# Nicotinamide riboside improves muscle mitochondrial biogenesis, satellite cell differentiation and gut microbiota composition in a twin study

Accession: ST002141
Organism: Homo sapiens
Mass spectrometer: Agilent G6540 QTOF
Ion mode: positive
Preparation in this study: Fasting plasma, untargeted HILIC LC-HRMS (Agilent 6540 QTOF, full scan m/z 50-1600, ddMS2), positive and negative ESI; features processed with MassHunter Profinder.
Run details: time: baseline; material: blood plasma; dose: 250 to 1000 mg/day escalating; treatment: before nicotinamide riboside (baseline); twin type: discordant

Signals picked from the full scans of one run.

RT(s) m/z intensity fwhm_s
266 170.128 5.3e2 11
266 174.123 4.9e2 10
266 659.512 4.2e2 6
266 472.371 4.0e2 5
267 382.380 1.2e3 7
267 435.320 4.5e2 9
267 234.097 4.4e2 6
268 285.298 5.8e2 20
268 375.098 5.6e2 12
268 223.155 5.0e2 6
268 358.093 4.4e2 13
268 262.254 4.0e2 9
268 227.178 9.0e2 5
269 129.102 1.0e3 12
269 196.145 5.5e2 10
269 391.339 5.4e2 14
269 181.169 4.9e2 4
269 430.359 4.2e2 5
269 675.676 4.0e2 4
269 263.139 1.9e3 3
269 176.129 1.7e3 4
269 707.490 6.6e2 11
269 102.092 6.1e2 5
269 282.279 5.6e2 20
269 702.536 5.6e2 21
269 150.112 4.5e2 15
270 105.954 8.3e2 16
270 211.145 4.4e2 7
271 453.398 6.8e2 22
271 237.170 5.9e2 25
271 628.498 5.6e2 7
271 679.508 5.3e2 16
271 381.339 4.0e2 6
271 312.329 3.9e2 4
271 391.284 1.6e3 31
271 227.172 8.0e2 6
271 409.376 4.1e2 6
272 469.436 6.5e2 5
272 173.128 4.7e2 9
272 196.024 6.5e2 10
272 644.489 5.3e2 6
272 364.142 5.0e2 8
272 408.179 5.0e2 11
272 780.633 4.9e2 24
272 208.135 4.9e2 8
273 337.142 1.5e3 6
273 794.550 8.8e2 5
273 222.112 8.1e2 6
273 239.149 7.8e2 17
273 644.396 7.4e2 2
273 336.318 7.0e2 19
273 180.049 6.7e2 16
273 377.322 6.6e2 4
273 234.221 4.8e2 24
273 300.206 4.5e2 4
273 69.070 4.4e2 3
273 374.227 4.0e2 3
273 365.345 4.0e2 13
274 408.176 9.3e2 5
274 359.123 9.1e2 13
274 394.165 7.5e2 7
274 333.298 6.9e2 28
274 156.113 6.8e2 16
274 430.162 5.8e2 6
274 164.074 4.1e2 3
274 375.286 4.1e2 3
274 157.170 4.0e2 10
274 123.055 4.0e2 7
275 168.123 9.9e2 9
275 195.185 5.3e2 6
275 114.091 4.6e2 7
275 104.070 4.3e2 7
275 644.496 4.2e2 8
276 212.142 9.8e2 18
276 272.232 5.3e2 9
276 59.061 5.1e2 4
276 312.362 5.0e2 21
276 188.129 4.8e2 4
276 708.491 4.3e2 5
277 158.068 1.8e3 13
277 224.128 1.3e3 14
277 142.097 7.5e2 18
277 226.180 6.2e2 7
277 153.102 5.7e2 11
277 435.322 5.6e2 6
277 322.285 5.4e2 8
277 171.149 5.3e2 6
277 308.296 9.3e2 13
277 377.327 8.2e2 6
277 358.093 5.9e2 4
277 312.326 5.7e2 9
277 130.049 5.2e2 4
277 300.201 4.6e2 6
278 203.064 7.7e2 5
278 127.086 5.5e2 9
278 428.386 5.0e2 7
278 659.517 3.9e2 11
278 96.922 3.9e2 6
279 227.174 8.4e2 4
279 175.145 6.0e2 3
279 378.322 4.6e2 2
279 295.212 4.6e2 12
279 288.229 4.1e2 4
279 103.955 1.8e3 19
279 241.154 1.1e3 6
279 336.312 6.8e2 6
279 513.419 6.0e2 7
279 145.985 5.4e2 17
280 469.396 5.0e2 4
280 413.267 7.0e2 5
280 237.233 6.0e2 26
281 173.079 1.3e3 3
281 250.179 8.0e2 5
281 155.118 5.4e2 26
282 217.105 9.2e2 2
282 450.318 4.2e2 6
282 65.019 8.8e2 13
282 1552.703 8.0e2 8
282 106.046 6.4e2 2
282 772.854 5.4e2 7
282 1485.213 4.8e2 7
282 531.384 4.7e2 5
283 399.308 1.3e3 8
283 1009.306 8.6e2 2
283 975.814 8.2e2 10
283 304.101 1.3e3 4
283 487.358 8.8e2 7
283 736.856 6.7e2 4
283 1247.259 6.5e2 9
283 1112.787 5.3e2 9
283 575.410 5.2e2 4
284 1179.774 1.0e3 10
284 804.848 8.4e2 5
284 457.348 7.1e2 10
284 429.318 5.9e2 10
284 1451.214 5.6e2 4
284 873.332 5.0e2 7
284 736.850 4.9e2 7
284 517.367 4.9e2 3
284 1044.797 4.4e2 10
284 1384.740 4.3e2 6
285 1008.805 1.4e3 9
285 1213.269 5.6e2 9
285 385.292 5.1e2 8
285 273.166 4.9e2 13
285 140.068 1.5e3 14
285 443.333 1.2e3 9
285 703.864 1.0e3 10
285 413.322 7.1e2 8
285 65.606 5.1e2 4
285 473.343 5.0e2 7
285 501.373 3.9e2 10
286 1076.793 1.3e3 10
286 771.852 8.5e2 9
286 65.771 4.0e2 4
287 1348.742 1.2e3 8
287 1212.767 1.2e3 9
287 1280.751 1.1e3 9
287 1484.712 9.0e2 9
287 1553.198 5.8e2 8
287 1417.233 5.7e2 8
287 212.141 5.0e2 2
287 1587.196 5.0e2 7
287 1451.234 4.7e2 4
287 77.071 4.1e2 7
287 940.815 1.5e3 9
287 1416.729 1.2e3 8
287 355.281 9.6e2 7
287 907.825 9.2e2 10
287 1315.253 6.7e2 7
287 1043.302 5.8e2 9
287 369.295 5.8e2 12
287 1179.275 5.5e2 8
287 975.312 4.4e2 9
288 872.829 1.3e3 9
288 1383.231 6.7e2 7
288 1519.212 6.6e2 4
288 1281.255 6.2e2 9
288 1144.779 1.5e3 7
288 1451.725 8.1e2 9
288 513.417 6.5e2 11
288 1145.278 5.7e2 10
288 259.150 5.3e2 12
288 1349.247 5.0e2 8
288 311.255 4.4e2 10
289 136.113 4.3e2 18
289 1440.693 3.8e2 4
290 173.079 1.5e3 20
290 1236.737 5.8e2 6
290 541.446 4.9e2 6
290 840.840 4.8e2 10
290 964.785 7.8e2 11
290 540.890 7.2e2 9
290 948.814 5.4e2 8
290 744.851 4.5e2 9
290 1016.808 4.5e2 8
290 880.830 4.3e2 8
290 830.807 3.9e2 10
291 360.325 1.1e3 13
291 608.877 1.1e3 11
291 255.097 1.0e3 4
291 126.103 7.6e2 3
291 1576.662 5.6e2 2
291 1372.705 5.5e2 8
291 123.056 4.5e2 6
291 227.154 4.0e2 7
291 483.408 9.8e2 26
291 1032.772 8.2e2 6
291 760.822 8.2e2 11
291 1100.756 8.1e2 5
291 407.333 4.2e2 7
291 331.207 4.2e2 4
291 90.935 4.1e2 9
292 497.425 6.7e2 5
292 1304.714 4.5e2 7
292 694.830 4.2e2 12
293 109.076 4.7e2 5
293 376.314 4.3e2 8
293 941.877 4.2e2 3
293 329.998 1.3e3 3
293 556.442 1.0e3 44
293 624.846 8.5e2 12
293 533.958 8.4e2 3
293 873.897 7.7e2 2
293 669.933 6.8e2 2
293 600.469 6.7e2 9
293 397.985 5.4e2 4
293 199.180 5.0e2 6
293 628.501 4.6e2 11
293 265.115 4.0e2 10
294 194.023 1.5e3 3
294 322.286 5.4e2 15
294 420.885 9.2e2 12
294 469.395 5.5e2 13
295 144.103 1.4e3 4
295 139.123 1.3e3 3
295 556.860 1.1e3 10
295 828.805 1.0e3 11
295 284.294 9.6e2 12
295 105.954 8.3e2 15
295 559.518 5.2e2 14
295 626.852 3.9e2 6
296 496.421 1.3e3 21
296 692.836 9.4e2 12
296 828.815 8.9e2 9
296 125.032 7.3e2 13
296 243.287 6.4e2 11
296 409.371 4.4e2 12
296 146.119 4.0e2 4
296 363.310 3.9e2 15
296 196.144 3.9e2 12
296 352.897 1.3e3 9
296 571.461 5.3e2 23
296 682.804 5.0e2 6
296 203.064 5.0e2 6
296 157.133 4.4e2 10
296 114.065 4.1e2 6
297 146.980 1.9e3 16
297 103.955 1.6e3 13
297 364.341 8.9e2 35
297 896.798 7.4e2 10
297 626.842 4.8e2 7
297 443.334 4.6e2 5
297 537.535 4.3e2 10
298 488.872 1.2e3 12
298 644.493 4.3e2 24
298 122.055 4.0e2 6
298 242.925 3.9e2 8
298 406.330 7.7e2 9
298 497.420 4.7e2 4
298 414.267 4.5e2 13
299 424.363 1.3e3 37
299 226.160 7.5e2 15
299 685.436 5.2e2 14
299 490.872 5.1e2 5
299 210.161 4.7e2 6
299 435.326 4.3e2 7
299 585.473 3.9e2 7
299 170.128 4.4e2 5
299 208.134 4.3e2 16
299 286.907 3.9e2 3
300 526.431 1.9e3 97
300 336.312 5.7e2 11
300 312.361 4.6e2 13
301 218.921 7.7e2 5
301 188.129 6.8e2 6
301 309.224 4.5e2 8
301 361.327 4.0e2 6
301 540.447 9.3e2 50
302 484.947 6.1e2 4
302 266.223 4.6e2 22
302 242.223 4.1e2 16
302 593.021 1.9e3 2
302 241.155 1.5e3 23
302 570.457 1.4e3 50
302 234.982 9.3e2 4
302 227.175 7.0e2 24
302 370.955 5.5e2 4
302 209.138 4.2e2 7
303 761.051 1.9e3 2
303 259.006 1.9e3 3
303 783.032 1.7e3 2
303 178.087 1.6e3 4
303 270.958 1.2e3 4
303 348.975 1.1e3 3
303 497.429 4.5e2 4
303 702.537 4.4e2 15
303 198.097 4.2e2 4
304 382.379 9.6e2 13
304 538.984 9.6e2 2
304 308.297 6.2e2 4
304 316.320 5.0e2 32
304 336.318 4.5e2 7
304 333.304 4.4e2 4
304 216.923 1.2e3 12
304 243.287 6.8e2 31
304 383.387 4.3e2 5
304 157.133 4.0e2 6
305 284.296 1.3e3 13
305 413.266 1.3e3 3
305 707.489 6.6e2 4
305 430.912 5.0e2 3
305 378.325 4.7e2 15
305 218.920 4.3e2 7
305 158.067 1.3e3 6
305 250.180 9.8e2 5
305 142.097 7.3e2 12
305 339.343 7.2e2 12
305 284.910 6.3e2 10
305 498.902 5.1e2 3
305 123.084 4.8e2 7
306 391.284 1.4e3 3
306 663.455 8.3e2 9
306 109.076 5.3e2 9
306 111.091 5.2e2 10
306 384.348 5.1e2 10
306 212.173 5.0e2 4
307 140.068 1.5e3 5
307 298.025 1.4e3 2
307 266.174 7.4e2 6
307 156.113 5.6e2 18
307 537.533 5.4e2 6
307 199.128 4.7e2 11
307 55.054 1.3e3 2
307 386.125 7.4e2 5
307 192.060 5.7e2 2
307 196.024 5.4e2 4
309 228.022 1.9e3 4
309 217.993 1.7e3 2
309 444.080 1.7e3 2
309 200.068 1.3e3 2
309 103.038 1.3e3 2
309 433.055 1.2e3 2
309 363.997 9.4e2 4
309 491.014 7.6e2 3
309 492.084 6.1e2 2
309 569.030 5.6e2 3
309 144.101 5.3e2 4
309 219.991 4.9e2 2
309 131.081 4.8e2 2
309 359.125 2.0e3 5
309 154.027 1.8e3 4
309 60.080 1.6e3 4
309 512.415 1.3e3 46
309 406.126 9.2e2 2
309 82.945 9.0e2 5
309 599.235 4.1e2 5
310 584.468 5.8e2 6
310 528.195 5.3e2 4
310 403.146 4.3e2 4
310 160.108 9.1e2 4
310 239.148 6.0e2 18
310 391.341 4.3e2 7
310 384.346 4.0e2 13
311 308.293 5.8e2 20
311 180.006 4.5e2 3
311 290.286 4.0e2 4
312 119.016 1.1e3 3
312 109.076 6.1e2 7
312 265.114 5.1e2 3
312 244.189 5.1e2 6
312 435.322 5.5e2 13
312 309.229 4.3e2 16
312 127.086 4.3e2 10
312 428.384 4.1e2 6
313 215.137 9.8e2 4
313 395.355 7.2e2 45
313 679.512 5.4e2 11
313 157.134 4.5e2 10
313 212.143 1.0e3 8
313 439.382 7.2e2 18
313 145.094 5.4e2 7
313 707.489 5.1e2 10
313 383.393 4.4e2 10
313 128.080 4.1e2 7
314 150.113 7.3e2 5
314 300.201 5.5e2 8
314 158.093 5.4e2 10
315 225.132 8.6e2 9
315 312.362 6.0e2 16
